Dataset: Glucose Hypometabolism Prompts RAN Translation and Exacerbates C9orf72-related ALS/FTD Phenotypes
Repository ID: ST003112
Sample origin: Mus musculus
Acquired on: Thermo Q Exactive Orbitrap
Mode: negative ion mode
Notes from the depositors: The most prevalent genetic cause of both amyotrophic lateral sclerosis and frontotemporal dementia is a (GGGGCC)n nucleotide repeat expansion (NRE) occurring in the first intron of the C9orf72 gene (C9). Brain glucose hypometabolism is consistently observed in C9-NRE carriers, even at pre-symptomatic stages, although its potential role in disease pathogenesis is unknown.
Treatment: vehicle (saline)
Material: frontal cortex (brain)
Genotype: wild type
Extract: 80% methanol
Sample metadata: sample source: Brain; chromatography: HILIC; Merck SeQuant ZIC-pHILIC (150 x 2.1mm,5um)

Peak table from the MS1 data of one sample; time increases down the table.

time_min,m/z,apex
17.21,204.938,1.8e4
17.21,119.070,1.7e4
17.23,115.040,2.1e5
17.23,192.911,5.6e4
17.23,196.903,4.1e4
17.25,195.906,1.5e5
17.25,408.900,1.8e4
17.28,89.047,2.1e4
17.28,141.061,1.7e4
17.30,273.883,5.6e4
17.30,128.030,2.3e4
17.32,272.883,2.5e5
17.32,170.997,7.9e4
17.32,299.002,7.0e4
17.32,350.860,5.3e4
17.32,127.001,3.4e4
17.32,196.970,1.9e4
17.32,231.949,1.7e4
17.35,116.929,2.2e5
17.35,96.987,2.0e4
17.37,75.009,2.8e5
17.37,314.930,2.5e4
17.39,329.925,1.9e4
17.39,178.051,1.8e4
17.41,202.943,4.0e4
17.41,229.954,3.3e4
17.44,110.025,2.0e5
17.44,292.958,6.3e4
17.44,434.928,3.0e4
17.44,334.969,2.7e4
17.44,117.929,2.6e4
17.44,274.881,2.5e4
17.44,516.931,1.9e4
17.46,125.900,2.5e4
17.46,239.020,2.0e4
17.48,233.924,3.7e4
17.48,388.892,3.4e4
17.48,488.905,2.4e4
17.48,534.887,2.1e4
17.50,256.991,2.1e5
17.50,452.939,3.1e4
17.50,119.031,2.9e4
17.53,214.981,1.2e5
17.53,167.035,3.0e4
17.53,162.983,2.6e4
17.53,470.895,2.3e4
17.53,154.960,1.8e4
17.55,328.925,9.9e4
17.55,174.962,2.8e4
